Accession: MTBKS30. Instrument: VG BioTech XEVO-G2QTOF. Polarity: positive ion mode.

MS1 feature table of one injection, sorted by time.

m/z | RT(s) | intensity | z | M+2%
353.206 | 758 | 2.8e2 | - | -
234.960 | 758 | 4.2e2 | - | -
254.153 | 759 | 4.4e2 | - | -
171.148 | 759 | 4.7e2 | - | -
240.157 | 759 | 3.8e2 | - | -
335.202 | 759 | 4.7e2 | - | -
254.158 | 759 | 5.2e2 | - | -
153.139 | 759 | 5.1e2 | - | -
365.170 | 759 | 3.4e2 | - | -
351.187 | 759 | 3.4e2 | - | -
349.180 | 760 | 5.1e2 | - | -
171.148 | 760 | 4.0e2 | - | -
236.963 | 760 | 6.0e2 | - | -
234.965 | 760 | 5.1e2 | - | -
236.143 | 760 | 3.9e2 | - | -
171.151 | 761 | 4.0e2 | - | -
351.197 | 761 | 4.4e2 | - | -
289.144 | 761 | 3.6e2 | - | -
367.196 | 762 | 3.3e2 | - | -
143.125 | 762 | 3.7e2 | - | -
363.154 | 762 | 3.0e2 | - | -
349.175 | 762 | 5.3e2 | - | -
234.958 | 762 | 3.2e2 | - | -
351.190 | 762 | 3.1e2 | - | -
335.198 | 763 | 4.9e2 | - | -
349.182 | 763 | 5.1e2 | - | -
143.129 | 763 | 3.5e2 | - | -
234.962 | 763 | 6.6e2 | - | -
289.143 | 763 | 4.3e2 | - | -
143.123 | 764 | 3.5e2 | - | -
171.155 | 764 | 3.0e2 | - | -
124.091 | 764 | 3.6e2 | - | -
236.960 | 764 | 4.0e2 | - | -
236.965 | 764 | 5.6e2 | - | -
111.021 | 764 | 3.4e2 | - | -
171.150 | 765 | 5.5e2 | - | -
351.183 | 765 | 2.8e2 | - | -
146.977 | 765 | 4.8e2 | - | -
351.192 | 765 | 3.9e2 | - | -
245.117 | 765 | 6.9e2 | - | -
289.139 | 765 | 5.3e2 | 1 | -
367.190 | 765 | 4.2e2 | - | -
349.179 | 765 | 5.1e2 | - | -
234.965 | 766 | 5.1e2 | - | -
104.107 | 766 | 5.3e2 | - | -
236.142 | 766 | 3.4e2 | - | -
795.182 | 766 | 3.3e2 | - | -
245.008 | 766 | 3.6e2 | - | -
433.146 | 766 | 7.4e2 | - | -
249.048 | 766 | 6.5e2 | - | -
392.039 | 766 | 6.5e2 | - | -
99.969 | 766 | 5.6e2 | - | -
187.990 | 766 | 5.5e2 | - | -
393.050 | 766 | 5.0e2 | - | -
147.954 | 766 | 4.9e2 | - | -
243.883 | 766 | 4.6e2 | - | -
94.546 | 766 | 4.3e2 | - | -
268.945 | 766 | 4.2e2 | - | -
249.124 | 766 | 4.2e2 | - | -
190.981 | 766 | 4.1e2 | - | -
98.962 | 766 | 3.5e2 | - | -
336.922 | 766 | 3.3e2 | - | -
169.045 | 766 | 3.0e2 | - | -
114.016 | 767 | 7.3e2 | - | -
382.928 | 767 | 7.0e2 | 1 | -
158.117 | 767 | 6.1e2 | - | -
425.156 | 767 | 5.7e2 | - | -
341.903 | 767 | 5.2e2 | - | -
116.070 | 767 | 4.9e2 | - | -
95.043 | 767 | 4.4e2 | - | -
180.006 | 767 | 4.4e2 | - | -
633.125 | 767 | 3.8e2 | - | -
250.127 | 767 | 3.3e2 | - | -
118.085 | 767 | 3.2e2 | - | -
138.054 | 767 | 6.2e2 | - | -
176.010 | 767 | 6.0e2 | - | -
302.065 | 767 | 4.4e2 | - | -
337.087 | 767 | 4.3e2 | - | -
200.127 | 767 | 4.0e2 | - | -
176.966 | 767 | 3.0e2 | - | -
127.040 | 767 | 6.0e2 | - | -
145.049 | 767 | 5.8e2 | - | -
282.996 | 767 | 4.8e2 | - | -
399.044 | 767 | 4.7e2 | - | -
200.025 | 767 | 7.5e2 | - | -
160.025 | 767 | 5.2e2 | - | -
449.106 | 767 | 5.0e2 | - | -
136.061 | 767 | 4.9e2 | - | -
176.951 | 767 | 3.2e2 | - | -
157.976 | 767 | 3.0e2 | - | -
183.960 | 767 | 4.9e2 | - | -
382.920 | 767 | 4.2e2 | - | -
236.993 | 767 | 4.1e2 | - | -
278.013 | 767 | 4.0e2 | - | -
648.216 | 767 | 3.4e2 | - | -
345.921 | 767 | 3.3e2 | - | -
201.020 | 767 | 3.3e2 | - | -
85.028 | 767 | 3.3e2 | - | -
147.075 | 767 | 6.8e2 | - | -
180.002 | 767 | 5.1e2 | - | -
304.896 | 767 | 4.8e2 | - | -
314.906 | 767 | 4.0e2 | - | -
127.036 | 767 | 5.9e2 | - | -
257.936 | 767 | 4.5e2 | - | -
315.926 | 767 | 3.2e2 | - | -
282.990 | 767 | 2.8e2 | - | -
447.041 | 767 | 5.7e2 | - | -
289.885 | 767 | 3.8e2 | - | -
127.968 | 767 | 3.7e2 | - | -
176.970 | 767 | 3.5e2 | - | -
136.065 | 767 | 2.8e2 | - | -
179.993 | 768 | 3.9e2 | - | -
273.895 | 768 | 3.6e2 | - | -
226.010 | 768 | 3.3e2 | - | -
134.044 | 768 | 2.8e2 | - | -
99.512 | 768 | 7.5e2 | - | -
132.530 | 768 | 7.2e2 | - | -
89.007 | 768 | 5.4e2 | - | -
182.022 | 768 | 5.0e2 | - | -
284.910 | 768 | 4.7e2 | - | -
160.027 | 768 | 4.0e2 | - | -
202.995 | 768 | 3.6e2 | - | -
99.968 | 768 | 7.2e2 | - | -
92.501 | 768 | 5.7e2 | - | -
190.975 | 768 | 4.6e2 | - | -
113.517 | 768 | 4.4e2 | - | -
330.899 | 768 | 4.0e2 | - | -
284.915 | 768 | 4.0e2 | - | -
284.902 | 768 | 3.0e2 | - | -
110.522 | 768 | 2.9e2 | - | -
132.035 | 768 | 2.9e2 | - | -
91.008 | 768 | 7.3e2 | - | -
231.972 | 768 | 5.7e2 | - | -
92.004 | 768 | 5.6e2 | - | -
125.965 | 768 | 4.2e2 | - | -
165.982 | 768 | 4.1e2 | - | -
295.884 | 768 | 4.1e2 | - | -
100.509 | 768 | 4.0e2 | - | -
98.959 | 768 | 3.5e2 | - | -
108.023 | 768 | 3.2e2 | - | -
125.974 | 768 | 6.0e2 | - | -
289.893 | 768 | 3.2e2 | - | -
445.038 | 768 | 3.1e2 | - | -
354.934 | 768 | 4.6e2 | - | -
138.979 | 768 | 3.9e2 | - | -
167.016 | 768 | 6.8e2 | - | -
125.985 | 768 | 6.5e2 | - | -
92.504 | 768 | 4.8e2 | - | -
203.972 | 768 | 4.5e2 | - | -
243.884 | 768 | 3.4e2 | - | -
81.520 | 768 | 3.3e2 | - | -
289.981 | 768 | 3.0e2 | - | -
176.953 | 768 | 7.3e2 | - | -
182.027 | 768 | 3.9e2 | - | -
332.921 | 768 | 3.8e2 | - | -
153.958 | 769 | 5.8e2 | - | -
256.915 | 769 | 5.5e2 | - | -
169.977 | 769 | 5.5e2 | - | -
165.987 | 769 | 4.6e2 | - | -
236.955 | 769 | 4.2e2 | - | -
168.001 | 769 | 3.3e2 | - | -
183.972 | 769 | 3.0e2 | - | -
141.998 | 769 | 2.8e2 | - | -
91.006 | 769 | 6.1e2 | - | -
286.908 | 769 | 3.1e2 | - | -
203.968 | 769 | 3.6e2 | - | -
160.984 | 769 | 3.9e2 | - | -
170.967 | 769 | 2.8e2 | - | -
117.960 | 769 | 4.9e2 | - | -
302.894 | 769 | 3.8e2 | - | -
149.991 | 769 | 3.2e2 | - | -
165.985 | 769 | 5.3e2 | - | -
284.913 | 769 | 5.4e2 | - | -
144.985 | 769 | 3.3e2 | - | -
165.981 | 770 | 5.9e2 | - | -
354.928 | 770 | 3.0e2 | - | -
125.971 | 770 | 2.8e2 | - | -
169.977 | 770 | 5.3e2 | - | -
145.957 | 770 | 4.4e2 | - | -
158.986 | 770 | 5.4e2 | - | -
148.060 | 770 | 3.7e2 | - | -
167.012 | 770 | 3.6e2 | - | -
160.980 | 771 | 3.3e2 | - | -
91.008 | 771 | 2.9e2 | - | -
169.974 | 771 | 7.4e2 | - | -
154.963 | 771 | 5.5e2 | - | -
157.996 | 771 | 3.1e2 | - | -
167.010 | 771 | 3.4e2 | - | -
224.984 | 771 | 3.4e2 | - | -
256.916 | 771 | 4.4e2 | - | -
174.955 | 771 | 3.0e2 | - | -
137.964 | 771 | 5.1e2 | - | -
141.962 | 771 | 3.4e2 | - | -
183.963 | 772 | 2.8e2 | - | -
154.967 | 772 | 5.7e2 | - | -
140.952 | 772 | 5.5e2 | - | -
130.967 | 772 | 3.3e2 | - | -
149.988 | 772 | 7.0e2 | 1 | -
131.530 | 772 | 3.7e2 | - | -
113.964 | 772 | 3.8e2 | - | -
